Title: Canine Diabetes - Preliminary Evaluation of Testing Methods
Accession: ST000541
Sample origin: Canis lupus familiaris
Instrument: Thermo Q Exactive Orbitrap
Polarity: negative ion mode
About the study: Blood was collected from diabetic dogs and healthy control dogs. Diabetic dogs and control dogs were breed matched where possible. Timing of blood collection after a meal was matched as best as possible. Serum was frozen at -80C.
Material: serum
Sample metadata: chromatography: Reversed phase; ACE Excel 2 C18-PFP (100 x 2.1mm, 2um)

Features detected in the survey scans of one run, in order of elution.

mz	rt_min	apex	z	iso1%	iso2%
206.049	2.23	3.2e5	-	-	-
160.842	2.24	7.3e5	1	2	88
89.010	2.24	2.3e5	-	-	-
92.007	2.25	1.6e5	-	-	-
89.075	2.25	1.5e5	-	-	-
232.974	2.26	2.6e5	-	-	-
88.899	2.26	1.5e5	-	-	-
164.836	2.26	2.4e5	-	-	-
174.978	2.26	1.2e5	-	-	-
185.007	2.27	3.0e5	-	-	-
257.028	2.27	1.3e5	-	-	-
139.001	2.27	1.3e5	-	-	-
121.033	2.27	5.8e5	-	-	-
228.996	2.27	4.1e5	1	7	-
176.038	2.27	1.1e5	-	-	-
73.029	2.27	3.8e5	-	-	-
197.808	2.27	1.1e5	-	-	-
195.811	2.27	9.2e4	-	-	-
99.009	2.28	1.6e5	-	-	-
243.048	2.29	2.9e5	1	8	-
100.988	2.29	1.7e5	-	-	-
89.075	2.30	1.6e5	-	-	-
210.972	2.30	9.6e4	-	-	-
288.084	2.30	3.4e5	-	-	-
88.899	2.30	1.4e5	-	-	-
332.073	2.30	3.4e5	1	15	-
105.044	2.30	3.1e5	-	-	-
278.055	2.30	9.9e4	-	-	-
242.078	2.31	3.1e5	1	11	-
291.040	2.31	3.5e5	1	12	-
143.032	2.31	2.3e5	-	-	-
320.977	2.31	2.0e5	-	-	-
89.011	2.31	1.8e5	-	-	-
346.125	2.31	1.6e5	1	27	-
215.073	2.31	5.2e5	-	-	-
276.988	2.31	3.2e5	1	5	-
214.077	2.31	1.3e5	-	-	-
101.024	2.32	4.2e5	1	7	-
160.998	2.32	3.7e5	1	4	34
246.955	2.32	1.2e5	-	-	-
202.964	2.32	1.5e5	-	-	-
147.066	2.32	1.3e5	-	-	-
232.998	2.32	5.6e5	-	-	-
193.009	2.32	9.2e4	-	-	-
239.015	2.33	1.1e5	-	-	-
222.969	2.33	8.9e4	-	-	-
102.056	2.36	2.1e5	-	-	-
145.062	2.37	4.6e5	-	-	-
198.936	2.38	1.5e5	-	-	-
89.075	2.40	1.5e5	-	-	-
190.928	2.41	2.8e5	-	-	-
152.029	2.43	1.8e5	-	-	-
219.013	2.44	9.4e4	-	-	-
241.021	2.44	3.0e5	1	11	-
89.011	2.45	1.8e5	-	-	-
88.899	2.46	1.1e5	-	-	-
89.075	2.46	1.7e5	-	-	-
198.075	2.47	1.3e5	-	-	-
88.901	2.47	9.0e4	-	-	-
210.972	2.47	1.1e5	-	-	-
89.024	2.47	5.2e5	-	-	-
183.033	2.47	4.8e5	1	6	-
72.992	2.47	3.6e5	-	-	-
148.955	2.47	2.4e5	-	-	-
191.045	2.47	1.2e5	-	-	-
132.995	2.48	1.9e5	-	-	-
129.019	2.48	2.2e5	1	6	-
279.036	2.48	1.8e5	-	-	-
276.017	2.48	2.5e5	1	12	-
164.927	2.48	2.2e5	-	-	-
104.954	2.48	9.0e4	-	-	-
130.087	2.49	3.9e5	1	7	-
144.030	2.49	3.3e5	-	-	-
174.077	2.49	3.8e5	-	-	-
260.045	2.49	2.6e5	-	-	-
127.015	2.49	1.3e5	-	-	-
173.020	2.49	1.2e5	-	-	-
164.836	2.50	1.4e5	-	-	-
88.965	2.50	2.4e5	-	-	-
129.056	2.50	1.3e5	-	-	-
173.009	2.51	1.8e5	-	-	-
117.019	2.52	4.9e5	-	-	-
89.075	2.54	1.2e5	-	-	-
233.012	2.54	4.2e5	1	9	6
100.988	2.55	1.6e5	-	-	-
164.058	2.55	1.1e5	-	-	-
88.901	2.56	1.1e5	-	-	-
88.966	2.58	2.4e5	-	-	-
187.025	2.58	1.5e5	-	-	-
188.002	2.58	1.5e5	1	6	-
155.083	2.61	3.9e5	1	9	-
128.072	2.61	3.3e5	1	7	-
88.901	2.67	1.2e5	-	-	-
89.075	2.69	1.9e5	-	-	-
92.007	2.69	1.7e5	-	-	-
88.899	2.70	1.7e5	-	-	-
322.898	2.71	1.8e5	-	-	-
147.066	2.72	1.7e5	-	-	-
89.024	2.73	4.5e5	-	-	-
243.062	2.78	2.7e5	-	-	-
